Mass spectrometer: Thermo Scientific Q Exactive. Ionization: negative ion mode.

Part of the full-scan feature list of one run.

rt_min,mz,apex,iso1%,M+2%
17.22,575.987,1.1e5,-,-
17.22,405.005,7.1e4,-,-
17.23,540.912,3.3e5,-,-
17.23,458.909,2.8e5,-,-
17.23,662.908,2.6e5,-,-
17.23,495.946,2.5e5,-,-
17.23,305.192,2.1e5,-,-
17.23,483.937,2.1e5,-,-
17.23,509.968,2.1e5,-,-
17.23,138.988,1.5e5,-,-
17.23,650.989,1.5e5,-,-
17.23,328.794,1.4e5,-,-
17.23,109.041,1.4e5,-,-
17.23,452.984,1.2e5,-,-
17.23,387.266,1.1e5,-,-
17.23,486.982,1.0e5,-,-
17.23,533.977,9.6e4,-,-
17.23,485.998,8.2e4,-,-
17.24,622.916,4.5e5,-,-
17.24,487.931,1.2e5,-,-
17.24,128.045,1.0e5,-,-
17.25,533.985,2.7e5,-,-
17.25,565.940,2.4e5,-,-
17.25,344.812,2.2e5,-,-
17.25,580.905,1.7e5,-,-
17.25,618.923,1.6e5,-,-
17.25,401.962,1.5e5,-,-
17.25,578.952,1.4e5,-,-
17.25,451.975,1.2e5,-,-
17.25,696.962,9.3e4,-,-
17.26,304.940,4.3e5,-,-
17.26,512.958,3.0e5,-,-
17.26,569.933,2.5e5,-,-
17.26,412.966,2.4e5,-,-
17.26,794.965,2.3e5,-,-
17.26,454.944,2.3e5,-,-
17.26,591.971,2.2e5,-,-
17.26,140.799,1.6e5,-,-
17.26,525.999,1.4e5,-,-
17.26,141.235,1.4e5,-,-
17.27,404.003,3.6e5,-,-
17.27,140.992,3.6e5,-,-
17.27,674.950,2.6e5,-,-
17.27,654.921,2.4e5,-,-
17.27,340.990,1.7e5,-,-
17.27,818.927,1.4e5,-,-
17.27,98.025,1.3e5,-,-
17.27,667.939,1.3e5,-,-
17.27,468.707,7.6e4,-,-
17.28,422.968,1.7e5,-,-
17.28,491.952,1.5e5,-,-
17.29,130.060,2.9e5,-,-
17.29,141.041,2.9e5,-,-
17.29,688.945,2.4e5,-,-
17.29,410.003,2.1e5,-,-
17.29,227.005,2.0e5,-,-
17.29,838.956,1.5e5,-,-
17.29,365.964,1.5e5,-,-
17.29,82.003,1.3e5,-,-
17.29,156.998,1.3e5,-,-
17.30,369.980,3.8e5,-,-
17.30,536.948,3.2e5,-,-
17.30,778.935,2.7e5,-,-
17.30,561.975,2.4e5,-,-
17.30,263.149,2.4e5,-,-
17.30,770.948,2.4e5,-,-
17.30,552.027,2.3e5,-,-
17.30,568.010,2.2e5,-,-
17.30,677.465,2.1e5,-,-
17.30,756.953,1.9e5,-,-
17.30,248.997,1.5e5,-,-
17.30,411.254,1.4e5,-,-
17.31,224.999,3.9e5,-,-
17.31,553.959,3.3e5,-,-
17.31,181.087,3.2e5,-,-
17.31,517.955,2.6e5,-,-
17.31,614.958,2.3e5,-,-
17.31,671.932,1.7e5,-,-
17.31,826.915,1.7e5,-,-
17.31,314.969,1.5e5,-,-
17.31,811.950,1.3e5,-,-
17.32,712.963,4.0e5,-,-
17.32,599.455,3.8e5,115,-
17.32,573.956,3.7e5,-,-
17.32,475.950,3.7e5,-,-
17.32,493.985,3.2e5,-,-
17.32,346.011,3.1e5,-,-
17.32,99.038,3.0e5,-,-
17.32,606.998,2.7e5,-,-
17.32,264.008,2.3e5,-,-
17.32,755.976,1.8e5,-,-
17.32,197.049,1.7e5,-,-
17.32,471.957,1.7e5,-,-
17.32,802.896,1.5e5,-,-
17.32,611.436,1.4e5,-,-
17.32,900.929,1.3e5,-,-
17.32,693.439,1.3e5,-,-
17.32,422.993,1.3e5,-,-
17.32,221.031,1.2e5,-,-
17.32,412.992,4.5e5,-,-
17.32,577.949,3.9e5,-,-
17.32,602.977,2.9e5,-,-
17.32,682.937,2.3e5,-,-
17.32,510.016,2.2e5,-,-
17.32,660.955,2.1e5,-,-
17.32,619.453,1.8e5,-,-
17.32,469.353,1.8e5,-,-
17.32,600.934,1.7e5,-,-
17.32,541.978,1.6e5,-,-
17.32,151.061,1.6e5,-,-
17.32,247.105,1.5e5,-,-
17.32,283.961,1.3e5,-,-
17.33,213.086,4.0e5,-,-
17.33,558.453,2.7e5,-,-
17.33,236.065,2.0e5,-,-
17.33,592.976,1.8e5,-,-
17.33,630.931,1.6e5,-,-
17.34,517.453,1.8e5,-,-
17.34,541.965,1.4e5,-,-
17.35,546.473,4.2e5,-,-
17.35,120.016,3.7e5,-,-
17.35,560.977,1.5e5,-,-
17.35,718.467,1.4e5,-,-
17.35,136.991,1.0e5,-,-
17.36,618.951,4.4e5,-,-
17.36,486.006,3.0e5,-,-
17.36,344.810,2.9e5,-,-
17.36,610.935,2.7e5,-,-
17.36,860.938,2.4e5,-,-
17.36,647.943,2.3e5,-,-
17.36,180.038,2.0e5,-,-
17.36,137.028,1.8e5,-,-
17.36,846.944,1.6e5,-,-
17.36,826.914,1.5e5,-,-
17.36,328.794,1.4e5,-,-
17.36,410.721,1.3e5,-,-
17.37,942.940,2.7e5,-,-
17.37,775.442,2.4e5,-,-
17.37,82.003,2.0e5,-,-
17.37,827.920,1.6e5,-,-
17.37,307.002,7.8e4,-,-
17.38,568.986,2.6e5,-,-
17.38,729.946,2.5e5,-,-
17.38,201.020,2.0e5,-,-
17.38,396.971,1.8e5,-,-
17.38,138.020,1.5e5,-,-
17.38,487.001,1.5e5,-,-
17.38,155.032,1.4e5,-,-
17.39,209.999,1.6e5,-,-
17.40,733.940,3.8e5,-,-
17.40,263.149,2.6e5,-,-
17.40,140.799,1.9e5,-,-
17.40,225.994,1.8e5,-,-
17.40,712.935,1.8e5,-,-
17.41,203.033,2.0e5,-,-
17.41,541.979,1.9e5,-,-
17.42,265.075,1.6e5,-,-
17.43,758.968,2.9e5,-,-
17.43,478.974,2.0e5,-,-
17.43,644.974,2.0e5,-,-
17.43,101.010,1.8e5,-,-
17.43,968.966,1.6e5,-,-
17.43,223.058,1.4e5,-,-
17.43,171.027,8.4e4,-,-
17.44,786.922,4.6e5,-,-
17.44,265.017,4.2e5,-,-
17.44,651.936,4.2e5,-,-
17.44,144.024,3.8e5,-,-
17.44,594.961,3.6e5,-,-
17.44,681.947,3.5e5,-,-
17.44,705.985,2.9e5,-,-
17.44,307.998,1.5e5,-,-
17.44,495.005,1.4e5,-,-
17.45,566.470,4.4e5,36,-
17.45,628.965,2.8e5,-,-
17.45,413.003,2.0e5,-,-
17.45,427.300,1.5e5,-,-
17.46,645.517,4.1e5,-,-
17.46,469.353,3.9e5,-,-
17.46,950.927,3.7e5,-,-
17.46,183.013,3.4e5,-,-
17.46,816.442,3.3e5,-,-
17.46,782.956,3.3e5,-,-
17.46,428.014,2.9e5,-,-
17.46,404.998,2.7e5,-,-
17.46,764.940,2.5e5,-,-
17.46,715.982,2.4e5,-,-
17.46,541.965,2.4e5,-,-
17.46,587.964,2.4e5,-,-
17.46,650.013,2.4e5,-,-
17.46,686.961,2.0e5,-,-
17.46,248.997,2.0e5,-,-
17.46,546.962,1.9e5,-,-
17.46,550.948,4.5e5,-,-
17.46,640.457,3.8e5,63,-
17.46,636.493,3.5e5,109,-
17.46,742.958,3.0e5,-,-
17.46,442.964,2.5e5,-,-
17.46,734.440,2.4e5,-,-
17.46,823.984,2.2e5,-,-
17.47,471.985,4.6e5,-,-
17.47,604.515,3.7e5,-,-
17.47,717.966,3.1e5,-,-
17.47,82.003,2.6e5,-,-
17.47,744.911,2.0e5,-,-
17.47,939.941,1.7e5,-,-
17.47,846.944,9.0e4,-,-
17.48,342.979,4.6e5,-,-
17.48,308.031,2.9e5,-,-
17.48,586.482,2.3e5,-,-
17.48,656.459,1.5e5,-,-
17.49,770.976,4.3e5,-,-
17.49,635.963,4.0e5,-,-
17.49,623.982,3.4e5,-,-
17.49,852.952,3.3e5,-,-
17.49,563.013,2.9e5,-,-
17.49,344.813,2.7e5,-,-
17.49,492.006,2.5e5,-,-
17.49,886.962,2.4e5,-,-
17.49,672.945,8.8e4,-,-
17.50,587.976,4.6e5,-,-
17.50,632.952,4.2e5,-,-
17.50,938.946,4.0e5,-,-
17.50,897.945,3.7e5,-,-
17.50,692.974,3.5e5,-,-
17.50,918.979,3.2e5,-,-
17.50,796.958,3.1e5,-,-
17.50,124.001,2.6e5,-,-
17.50,697.957,2.3e5,-,-
17.50,746.987,2.2e5,-,-
17.50,863.004,2.1e5,-,-
17.50,846.969,1.9e5,-,-
17.50,909.925,1.9e5,-,-
17.50,619.451,1.8e5,-,-
17.50,226.027,1.6e5,-,-
17.50,292.011,1.0e5,-,-
17.50,805.450,9.9e4,-,-
17.51,511.026,4.0e5,-,-
17.51,224.015,4.0e5,-,-
17.51,966.959,4.0e5,-,-
17.51,181.087,3.3e5,-,-
17.51,345.219,3.3e5,-,-
17.51,655.959,2.8e5,-,-
17.51,551.444,2.6e5,-,-
17.51,140.009,2.1e5,-,-
17.51,728.021,2.1e5,-,-
17.51,602.976,1.9e5,-,-
17.51,627.484,8.9e4,-,-
17.52,128.004,4.3e5,-,-
17.52,616.997,4.1e5,-,-
17.52,932.025,3.3e5,-,-
17.52,687.019,2.3e5,-,-
17.52,826.913,2.2e5,-,-
17.52,642.981,2.0e5,-,-
17.52,920.046,1.9e5,-,-
17.52,691.185,1.6e5,-,-
17.53,659.952,4.5e5,-,-
17.53,554.015,3.9e5,-,-
17.53,592.977,3.5e5,-,-
17.53,643.978,3.2e5,-,-
17.53,344.810,3.1e5,-,-
17.53,603.971,3.1e5,-,-
17.53,804.956,2.8e5,-,-
17.53,942.997,2.5e5,-,-
17.53,811.977,2.5e5,-,-
17.53,646.018,2.4e5,-,-
17.53,582.967,2.3e5,-,-
17.53,389.005,2.3e5,-,-
17.53,779.959,2.2e5,-,-
17.53,973.526,1.9e5,-,-
17.53,484.467,1.9e5,-,-
17.53,892.023,9.3e4,-,-
17.54,868.924,4.6e5,-,-
17.54,955.987,4.6e5,68,-
17.54,471.008,4.5e5,-,-
17.54,903.506,3.5e5,-,-
17.54,550.617,2.9e5,-,-
17.54,891.024,2.9e5,98,-
17.54,669.966,2.7e5,-,-
17.54,607.972,2.5e5,-,-
17.54,881.048,2.2e5,-,-
17.54,340.990,1.7e5,-,-
17.54,899.435,1.0e5,-,-
17.55,774.942,4.2e5,-,-
17.55,537.016,4.1e5,-,-
17.55,525.468,3.8e5,-,-
17.55,898.445,3.6e5,-,-
17.55,717.018,3.3e5,-,-
17.55,823.958,3.2e5,69,-
17.55,710.967,3.1e5,-,-
17.55,493.492,2.9e5,-,-
17.55,813.015,2.6e5,-,-
17.55,330.988,2.6e5,-,-
17.55,729.946,2.5e5,-,-
17.55,521.968,2.5e5,-,-
17.55,897.496,2.3e5,-,-
17.55,426.736,1.5e5,-,-
17.55,306.198,1.1e5,-,-
17.55,712.934,1.0e5,-,-
17.56,741.956,3.8e5,-,-
17.56,787.990,3.5e5,-,-
17.56,331.000,3.3e5,-,-
17.56,619.020,3.1e5,-,-
17.56,633.978,2.9e5,-,-
17.56,979.948,2.8e5,-,-
17.56,562.970,2.8e5,-,-
17.56,685.976,2.7e5,-,-
17.56,534.981,2.6e5,-,-
17.56,99.038,2.6e5,-,-
17.56,932.527,2.2e5,-,-
17.56,985.509,2.0e5,-,-
17.56,121.014,1.9e5,-,-
17.56,374.006,9.6e4,-,-
17.56,138.020,9.4e4,-,-
17.57,944.006,4.1e5,98,-
17.57,551.975,3.8e5,-,-
17.57,756.040,3.7e5,-,-
17.57,939.447,2.9e5,-,-
17.57,644.974,2.7e5,-,-
17.57,973.027,2.6e5,-,-
17.57,717.994,2.5e5,-,-
17.57,118.969,2.0e5,-,-
17.57,210.000,1.8e5,-,-
17.57,893.952,1.7e5,-,-
17.57,828.990,1.0e5,-,-
17.58,664.983,3.8e5,-,-
17.58,730.477,3.6e5,-,-
17.58,838.043,2.4e5,-,-
17.59,623.969,2.5e5,-,-
17.59,534.994,2.4e5,-,-
17.59,569.934,2.3e5,-,-
17.59,181.088,2.3e5,-,-
17.59,98.975,2.2e5,-,-
17.59,410.003,2.2e5,-,-
17.59,225.994,1.8e5,-,-
17.59,411.253,1.3e5,-,-
17.59,472.486,9.2e4,-,-
17.60,648.474,4.3e5,-,-
17.60,676.965,4.1e5,-,-
17.60,390.001,3.5e5,-,-
17.60,651.937,3.2e5,-,-
17.60,852.950,3.1e5,-,-
17.60,546.974,2.8e5,-,-
17.60,881.970,1.7e5,-,-
17.60,203.032,1.7e5,-,-
17.60,183.013,3.5e5,-,-
17.60,714.955,3.2e5,-,-
17.60,225.027,2.8e5,-,-
17.60,688.945,2.1e5,-,-
17.60,590.941,1.6e5,-,-
17.61,524.995,4.6e5,-,-
17.61,594.961,3.5e5,-,-
17.61,404.003,3.4e5,-,-
17.61,120.016,3.1e5,-,-
17.61,770.948,2.5e5,-,-
17.61,744.911,2.0e5,-,-
17.61,674.950,2.0e5,-,-
17.61,566.970,1.8e5,-,-
17.61,396.972,1.5e5,-,-
17.61,166.994,1.5e5,-,-
17.61,142.966,1.0e5,-,-
17.62,322.000,2.5e5,-,-
17.62,660.955,2.1e5,-,-
17.62,180.041,2.0e5,-,-
17.62,778.935,1.6e5,-,-
17.62,606.998,1.6e5,-,-
17.62,756.953,1.5e5,-,-
17.62,410.721,1.1e5,-,-
17.63,704.919,4.6e5,-,-
17.63,158.989,4.4e5,-,-
17.63,451.983,4.2e5,-,-
17.63,536.947,3.6e5,-,-
17.63,495.946,3.1e5,31,-
17.63,528.932,3.0e5,-,-
17.63,614.929,2.6e5,-,-
17.63,442.964,2.4e5,-,-
17.63,696.931,2.3e5,-,-
17.63,517.955,2.0e5,-,-
17.63,592.946,1.9e5,-,-
17.63,435.952,1.8e5,-,-
17.63,575.987,1.7e5,-,-
17.63,120.020,1.5e5,-,-
17.63,236.065,1.4e5,-,-
17.63,328.793,1.2e5,-,-
17.63,413.943,1.1e5,-,-
17.64,622.916,4.1e5,-,-
17.64,548.956,3.6e5,-,-
17.64,411.983,2.7e5,-,-
17.64,232.965,1.3e5,-,-
17.64,361.993,1.2e5,-,-
17.64,389.291,1.1e5,-,-
17.64,212.090,1.1e5,-,-
17.64,533.977,1.0e5,-,-
17.65,466.953,3.9e5,-,-
17.65,196.983,3.2e5,-,-
17.65,450.923,2.6e5,-,-
17.65,532.925,2.2e5,-,-
17.65,662.908,1.8e5,-,-
17.65,564.874,1.5e5,-,-
17.65,245.997,1.4e5,-,-
